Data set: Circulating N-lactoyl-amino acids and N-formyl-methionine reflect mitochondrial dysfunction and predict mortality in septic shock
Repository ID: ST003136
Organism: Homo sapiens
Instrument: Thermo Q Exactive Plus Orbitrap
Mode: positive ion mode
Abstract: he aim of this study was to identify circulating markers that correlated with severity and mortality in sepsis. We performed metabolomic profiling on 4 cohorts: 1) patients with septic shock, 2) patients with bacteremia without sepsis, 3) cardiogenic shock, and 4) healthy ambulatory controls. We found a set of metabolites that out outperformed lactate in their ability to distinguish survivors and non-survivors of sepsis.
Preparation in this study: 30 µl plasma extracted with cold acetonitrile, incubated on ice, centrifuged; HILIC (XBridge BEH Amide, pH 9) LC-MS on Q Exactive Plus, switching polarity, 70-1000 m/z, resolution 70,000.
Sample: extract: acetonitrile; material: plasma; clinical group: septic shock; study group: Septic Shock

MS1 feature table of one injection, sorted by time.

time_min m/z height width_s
7.24 150.058 4.2e4 36
7.24 261.077 3.5e4 63
7.24 91.049 3.3e4 22
7.24 330.098 3.3e4 29
7.24 199.069 3.1e4 31
7.24 383.965 2.8e4 40
7.24 189.179 2.8e4 40
7.26 251.160 1.8e5 8
7.26 370.074 8.7e4 11
7.26 257.180 7.2e4 8
7.26 262.051 3.3e4 15
7.28 375.099 5.7e4 61
7.28 196.118 4.2e4 11
7.28 206.055 4.0e4 17
7.28 290.172 2.9e4 5
7.30 184.073 7.9e5 15
7.30 169.058 1.1e5 54
7.30 402.098 3.0e4 55
7.32 78.046 8.3e4 27
7.32 250.892 2.8e4 55
7.34 128.954 9.1e5 23
7.34 427.095 3.8e4 13
7.34 185.032 3.6e4 51
7.34 404.954 3.0e4 35
7.37 304.162 3.3e5 8
7.37 164.921 6.7e4 59
7.37 156.070 4.1e4 47
7.37 479.004 3.9e4 60
7.39 279.155 1.0e5 15
7.39 288.167 9.0e4 9
7.45 276.156 1.5e5 10
7.45 223.111 1.5e5 13
7.45 262.140 6.9e4 10
7.45 356.957 3.2e4 55
7.49 156.072 2.9e4 28
7.54 168.946 8.7e4 60
7.54 457.022 8.0e4 65
7.56 204.148 2.2e5 10
7.56 186.912 1.6e5 56
7.56 158.129 8.5e4 13
7.56 172.108 6.4e4 9
7.56 142.939 6.3e4 64
7.56 234.918 5.4e4 57
7.56 202.886 5.2e4 54
7.56 188.115 5.1e4 5
7.56 258.980 3.8e4 65
7.56 252.972 3.5e4 56
7.58 244.166 5.3e4 10
7.58 71.060 3.8e4 14
7.60 399.144 2.4e5 22
7.69 242.642 3.0e4 8
7.71 88.076 4.9e5 57
7.71 236.998 1.5e5 61
7.71 284.889 9.6e4 47
7.71 242.907 7.9e4 45
7.71 119.082 4.9e4 53
7.71 382.866 4.6e4 36
7.71 184.920 3.7e4 51
7.73 180.904 1.8e5 52
7.73 132.077 6.6e4 27
7.73 226.905 5.4e4 53
7.75 164.930 6.6e5 55
7.75 144.928 2.8e5 59
7.75 306.871 2.9e4 46
7.77 313.121 3.8e4 8
7.77 300.863 3.4e4 42
7.77 204.923 2.9e4 51
7.79 78.956 4.7e4 73
7.82 188.139 2.5e5 9
7.82 246.933 3.4e4 46
7.82 183.975 3.3e4 51
7.82 458.997 3.1e4 43
7.84 160.901 3.8e4 55
7.86 262.907 2.6e5 47
7.86 174.124 1.4e5 13
7.86 214.032 9.5e4 63
7.86 239.001 8.5e4 54
7.86 278.881 7.7e4 40
7.86 240.925 4.5e4 41
7.86 240.990 2.8e4 37
7.88 465.968 5.1e4 64
7.90 232.166 4.2e4 8
7.92 339.038 1.1e5 64
7.92 293.171 4.8e4 8
7.92 124.938 4.4e4 54
7.95 128.954 8.9e5 6
7.95 75.055 5.0e5 72
7.95 220.926 2.3e5 38
7.95 158.922 1.3e5 273
7.95 300.892 9.6e4 33
7.95 361.020 5.4e4 51
7.95 487.950 4.5e4 56
7.95 142.061 3.7e4 491
7.95 322.874 3.3e4 24
7.95 258.881 2.8e4 40
7.97 190.132 2.7e4 14
7.99 218.150 8.6e4 21
7.99 340.884 6.1e4 36
7.99 144.113 3.1e4 9
8.01 74.097 7.5e5 326
8.01 75.055 5.1e5 4
8.01 158.092 4.1e5 4
8.01 176.389 4.9e4 21
8.01 173.862 4.7e4 18
8.03 124.039 4.5e4 75
8.05 205.155 4.3e5 14
8.05 129.114 6.7e4 14
8.05 146.093 6.4e4 11
8.05 175.086 5.4e4 16
8.05 175.151 5.2e4 15
8.05 173.103 4.3e4 21
8.05 415.033 3.8e4 43
8.05 542.103 3.0e4 9
8.05 513.151 2.7e4 7
8.07 127.098 9.5e5 6
8.07 88.076 5.1e5 6
8.07 155.079 3.8e5 28
8.07 219.083 3.5e5 11
8.07 177.061 2.3e5 25
8.07 213.075 1.7e5 14
8.07 112.087 1.7e5 17
8.07 295.078 1.5e5 11
8.07 145.108 1.3e5 11
8.07 175.134 1.2e5 17
8.07 175.043 1.0e5 5
8.07 175.138 8.0e4 17
8.07 217.054 7.5e4 9
8.07 297.020 6.6e4 21
8.07 179.090 6.2e4 10
8.07 74.024 6.0e4 7
8.07 253.096 5.7e4 14
8.07 371.213 5.7e4 10
8.07 437.016 5.4e4 46
8.07 491.169 4.8e4 7
8.07 520.121 4.7e4 12
8.07 133.092 4.5e4 10
8.07 241.064 4.0e4 9
8.07 333.034 3.8e4 10
8.07 373.015 3.2e4 11
8.07 489.191 3.1e4 6
8.07 373.055 3.0e4 12
8.09 70.065 5.1e5 9
8.09 175.129 2.6e5 18
8.09 175.107 2.0e5 18
8.09 157.108 1.3e5 18
8.09 235.057 6.7e4 10
8.09 175.100 6.7e4 13
8.11 132.077 6.4e4 5
8.11 206.158 4.7e4 16
8.11 195.121 3.7e4 55
8.13 127.098 7.7e5 9
8.13 158.093 6.9e5 10
8.13 131.090 6.1e5 5
8.13 88.076 5.3e5 7
8.13 129.102 4.3e5 5
8.13 80.050 4.0e5 17
8.13 246.181 3.4e5 7
8.13 349.231 1.9e5 10
8.13 275.038 9.3e4 25
8.13 287.244 8.3e4 136
8.13 98.060 7.8e4 50
8.13 365.188 7.4e4 10
8.13 138.053 4.0e4 18
8.13 118.065 2.9e4 138
8.13 125.082 2.8e4 25
8.15 117.074 6.0e5 14
8.15 191.139 5.1e5 15
8.15 289.054 2.8e5 19
8.15 85.076 1.1e5 31
8.15 73.076 9.2e4 356
8.15 114.103 8.7e4 17
8.15 345.149 8.1e4 12
8.15 252.134 7.9e4 7
8.15 73.063 7.4e4 14
8.15 161.121 6.4e4 10
8.15 171.053 6.3e4 22
8.15 119.085 6.0e4 6
8.15 485.144 5.6e4 15
8.15 128.082 5.3e4 16
8.15 87.079 5.3e4 16
8.15 205.092 3.9e4 10
8.15 193.035 3.8e4 21
8.15 247.043 3.6e4 12
8.15 558.060 3.6e4 10
8.15 202.108 3.4e4 27
8.15 361.122 3.2e4 21
8.15 172.152 3.2e4 27
8.15 147.092 3.1e4 17
8.15 465.107 2.9e4 11
8.15 443.125 2.8e4 7
8.15 156.081 2.7e4 10
8.17 147.106 1.7e5 10
8.17 207.051 1.5e5 14
8.17 183.110 1.3e5 11
8.17 74.024 8.5e4 14
8.17 387.030 8.5e4 19
8.17 175.154 7.8e4 13
8.17 101.107 7.6e4 17
8.17 439.203 7.3e4 12
8.17 116.067 5.7e4 11
8.17 267.072 4.9e4 14
8.17 143.118 3.3e4 31
8.17 102.128 3.0e4 170
8.17 333.017 2.9e4 26
8.19 293.218 1.3e5 10
8.19 175.095 8.5e4 11
8.19 327.009 7.7e4 34
8.19 189.153 4.9e4 7
8.19 638.220 4.8e4 10
8.19 375.138 3.8e4 11
8.19 527.251 3.3e4 6
8.19 435.159 2.9e4 5
8.21 102.091 9.3e5 19
8.21 99.092 4.3e5 14
8.21 128.071 4.3e5 14
8.21 98.096 1.7e5 10
8.21 116.107 9.2e4 15
8.21 85.065 7.6e4 19
8.21 116.066 7.6e4 13
8.21 190.157 7.3e4 9
8.21 117.102 7.3e4 20
8.21 113.107 6.8e4 10
8.21 112.076 6.6e4 20
8.21 337.182 6.0e4 11
8.21 142.086 5.0e4 7
8.21 82.065 4.0e4 15
8.21 144.138 3.8e4 10
8.23 129.102 5.0e5 14
8.23 100.076 2.2e5 35
8.23 359.164 1.6e5 12
8.23 175.197 1.3e5 18
8.23 97.076 1.2e5 50
8.23 279.203 1.0e5 12
8.23 479.122 6.0e4 11
8.23 162.125 5.3e4 11
8.23 315.200 5.2e4 12
8.23 122.096 3.3e4 262
8.23 131.084 2.8e4 11
8.25 144.982 2.9e5 241
8.25 179.128 2.4e5 9
8.25 185.069 1.8e5 15
8.25 260.197 1.5e5 7
8.25 357.249 1.4e5 12
8.25 134.094 1.4e5 27
8.25 514.097 1.3e5 25
8.25 231.069 8.8e4 22
8.25 130.091 7.6e4 16
8.25 273.080 7.1e4 24
8.25 98.071 7.1e4 348
8.25 130.090 6.8e4 15
8.25 536.078 6.0e4 21
8.25 463.161 5.7e4 16
8.25 430.994 5.6e4 14
8.25 409.013 5.5e4 19
8.25 239.106 4.9e4 14
8.25 345.049 4.6e4 17
8.25 446.997 4.1e4 17
8.25 590.091 4.0e4 22
8.25 457.141 3.9e4 10
8.25 305.028 3.9e4 14
8.25 117.068 3.5e4 32
8.25 499.133 3.4e4 10
8.25 297.041 3.4e4 21
8.25 425.015 3.2e4 26
8.25 278.987 3.1e4 94
8.25 399.157 3.1e4 10
8.25 146.129 2.7e4 17
8.27 311.035 1.9e5 17
8.27 492.114 1.2e5 22
8.27 99.067 8.0e4 372
8.27 175.044 7.4e4 7
8.27 367.031 5.5e4 19
8.27 477.150 5.0e4 14
8.29 80.050 3.6e5 7
8.29 389.013 3.1e4 25
8.32 110.071 2.7e5 17
8.32 144.102 1.9e5 12
8.32 76.059 2.7e4 17
8.38 126.091 2.9e4 27
8.42 133.092 8.0e4 23
8.42 163.108 7.0e4 35
8.42 116.067 6.4e4 21
8.42 132.077 4.3e4 15
8.42 185.129 3.6e4 14
8.46 133.093 6.3e4 14
8.55 75.055 5.4e5 98
8.55 110.071 3.1e5 131
8.55 309.166 8.5e4 29
8.55 137.107 2.9e4 289
8.57 128.954 5.7e5 16
8.57 88.076 5.3e5 38
8.57 114.092 5.1e5 118
8.57 160.902 2.7e4 39
8.59 176.147 3.3e5 11
8.59 130.123 3.2e4 11
8.59 500.081 3.1e4 37
8.74 128.954 5.1e5 6
8.74 478.099 2.8e4 68
8.80 134.071 2.7e4 299
8.82 298.188 1.2e5 14
8.84 130.050 5.7e5 115
8.84 128.954 4.8e5 13
8.84 87.046 3.5e4 25
8.84 325.161 3.0e4 13
8.86 187.071 4.9e4 85
8.93 132.077 4.0e4 47
9.01 128.954 4.6e5 6
9.01 315.055 4.1e4 62
9.01 691.011 3.4e4 38
9.03 147.077 8.5e5 74
9.03 189.087 2.0e5 81
9.03 368.994 9.1e4 64
9.03 159.149 4.6e4 28
9.03 756.957 3.3e4 52
9.03 178.090 3.1e4 109
9.05 324.002 7.1e4 65
9.05 116.082 3.8e4 311
9.14 124.039 4.5e4 14
9.14 148.061 4.0e4 98
9.14 247.093 3.0e4 61
9.16 235.093 9.2e5 80
9.16 367.991 8.9e5 64
9.16 128.954 4.7e5 8
9.16 104.071 4.3e5 489
9.16 331.054 3.9e5 64
9.16 389.973 3.7e5 64
9.16 465.968 2.5e5 69
9.16 344.014 2.1e5 61
9.16 487.950 1.7e5 65
9.16 214.032 1.6e5 125
9.16 89.035 1.4e5 475
9.16 302.020 1.4e5 64
9.16 405.947 9.7e4 66
9.16 363.036 8.0e4 64
9.16 712.993 6.7e4 46
9.16 365.996 6.1e4 64
9.16 734.975 5.2e4 48
9.16 154.061 4.8e4 190
9.16 543.946 3.9e4 61
9.16 333.051 3.6e4 64
9.16 198.037 3.4e4 132
9.16 521.964 3.1e4 62
9.18 565.927 4.8e4 66
9.18 708.038 4.2e4 38
9.20 383.965 1.2e5 64
9.20 585.927 3.5e4 65
9.22 177.087 4.4e5 273
9.22 471.977 4.7e4 80
9.22 332.057 4.5e4 74
9.22 87.046 3.8e4 24
9.22 503.924 3.5e4 71
9.22 788.989 3.2e4 41
9.22 466.971 3.2e4 70
9.22 810.971 3.1e4 39
9.22 525.906 2.9e4 67
9.24 114.066 2.5e5 98
9.24 443.986 2.1e5 65
9.24 509.932 7.4e4 73
9.24 445.969 4.2e4 74
9.26 423.986 3.3e4 53
9.29 387.978 3.2e4 62
9.29 467.951 3.2e4 79
9.31 295.102 5.0e4 68
9.35 315.065 1.0e5 60
9.50 128.954 5.1e5 5
9.63 114.092 4.7e5 136
9.63 146.081 5.8e4 496
9.65 128.954 5.7e5 19
9.65 164.921 3.2e4 141
9.65 103.123 3.2e4 60
9.69 124.039 4.8e4 31
9.71 87.046 3.4e4 24
9.73 88.076 5.4e5 55
9.91 128.954 5.4e5 5
9.91 88.076 5.0e5 10
9.95 87.046 3.1e4 10
9.99 128.954 6.0e5 9
9.99 114.066 2.0e5 75
10.10 87.046 3.1e4 22
10.14 154.061 3.8e4 12
10.21 147.113 6.3e5 46
10.21 128.954 6.2e5 10
10.23 144.928 1.9e5 232
10.32 128.954 6.5e5 8
10.38 116.071 8.8e5 12
10.38 284.889 3.6e4 222
10.51 116.071 7.9e5 70
10.51 128.954 6.4e5 13
10.51 220.926 3.3e5 254
10.51 142.939 3.7e4 227
10.51 87.046 3.1e4 7
10.58 315.095 3.1e4 31
10.62 142.948 8.5e5 56
10.62 361.020 4.7e4 119
10.64 156.077 7.1e5 112
10.64 370.999 2.9e4 192
10.66 104.992 1.0e5 275
10.66 360.859 3.1e4 175
10.66 234.918 2.9e4 135
10.69 339.038 9.2e4 179
